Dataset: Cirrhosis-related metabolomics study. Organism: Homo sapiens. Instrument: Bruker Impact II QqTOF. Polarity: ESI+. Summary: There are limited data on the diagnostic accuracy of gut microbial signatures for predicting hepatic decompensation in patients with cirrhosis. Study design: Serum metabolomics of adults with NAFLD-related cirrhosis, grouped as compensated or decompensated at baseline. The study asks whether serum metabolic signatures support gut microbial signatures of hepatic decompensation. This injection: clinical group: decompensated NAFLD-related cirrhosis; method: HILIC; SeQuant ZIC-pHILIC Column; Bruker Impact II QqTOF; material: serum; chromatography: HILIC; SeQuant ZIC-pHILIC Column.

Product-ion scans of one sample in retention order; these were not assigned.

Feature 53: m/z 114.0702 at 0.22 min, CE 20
strong (>30%): 70.0647

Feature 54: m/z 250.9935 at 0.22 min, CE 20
strong (>30%): 196.9645 223.9751 241.9860

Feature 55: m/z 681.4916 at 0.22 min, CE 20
strong (>30%): 663.4524 664.4553
medium (5-30%): 607.3887 665.4613

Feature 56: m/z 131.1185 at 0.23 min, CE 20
strong (>30%): 86.0965

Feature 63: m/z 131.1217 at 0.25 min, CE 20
strong (>30%): 86.0960

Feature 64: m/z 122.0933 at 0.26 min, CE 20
strong (>30%): 122.0962

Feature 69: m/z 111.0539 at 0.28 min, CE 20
strong (>30%): 111.0553

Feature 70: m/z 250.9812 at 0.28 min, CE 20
strong (>30%): 196.9638 223.9754 241.9873

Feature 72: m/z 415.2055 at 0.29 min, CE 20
strong (>30%): 119.0854

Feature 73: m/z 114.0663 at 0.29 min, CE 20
strong (>30%): 70.0649 114.0661

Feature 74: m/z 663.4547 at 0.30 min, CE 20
strong (>30%): 663.4468

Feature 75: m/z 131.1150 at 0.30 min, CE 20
strong (>30%): 86.0963 89.0697
medium (5-30%): 84.0807

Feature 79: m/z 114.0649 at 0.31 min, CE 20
strong (>30%): 70.0650 114.0653

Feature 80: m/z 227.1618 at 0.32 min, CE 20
strong (>30%): 81.0699 83.0855 95.0854

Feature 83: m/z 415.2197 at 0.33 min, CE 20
strong (>30%): 119.0847

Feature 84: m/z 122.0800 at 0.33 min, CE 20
strong (>30%): 122.0954

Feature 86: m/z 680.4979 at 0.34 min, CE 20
strong (>30%): 663.4535 664.4579
medium (5-30%): 607.3934 608.3975 665.4625

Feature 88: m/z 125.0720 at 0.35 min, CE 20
strong (>30%): 125.0723

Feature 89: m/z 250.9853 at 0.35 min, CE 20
strong (>30%): 196.9649 223.9758 241.9859 250.9863

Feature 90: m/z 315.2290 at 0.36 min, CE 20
strong (>30%): 91.0541 315.2318

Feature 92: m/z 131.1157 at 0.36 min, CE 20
strong (>30%): 86.0962
medium (5-30%): 131.1190

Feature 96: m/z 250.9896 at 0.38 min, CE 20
strong (>30%): 196.9643 223.9754 241.9876

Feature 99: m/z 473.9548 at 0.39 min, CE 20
strong (>30%): 464.9523 473.9550

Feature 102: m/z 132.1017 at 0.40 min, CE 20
strong (>30%): 86.0965

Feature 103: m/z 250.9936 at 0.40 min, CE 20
strong (>30%): 196.9637 223.9752 241.9849

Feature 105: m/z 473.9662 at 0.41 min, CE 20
strong (>30%): 473.9568

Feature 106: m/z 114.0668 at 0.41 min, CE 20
strong (>30%): 70.0653 114.0679

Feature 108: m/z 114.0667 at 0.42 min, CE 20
strong (>30%): 70.0649 114.0660

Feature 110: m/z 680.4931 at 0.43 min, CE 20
strong (>30%): 663.4557 664.4562
medium (5-30%): 607.3881 665.4610

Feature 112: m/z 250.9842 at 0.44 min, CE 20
strong (>30%): 196.9651 223.9756 241.9866 250.9860
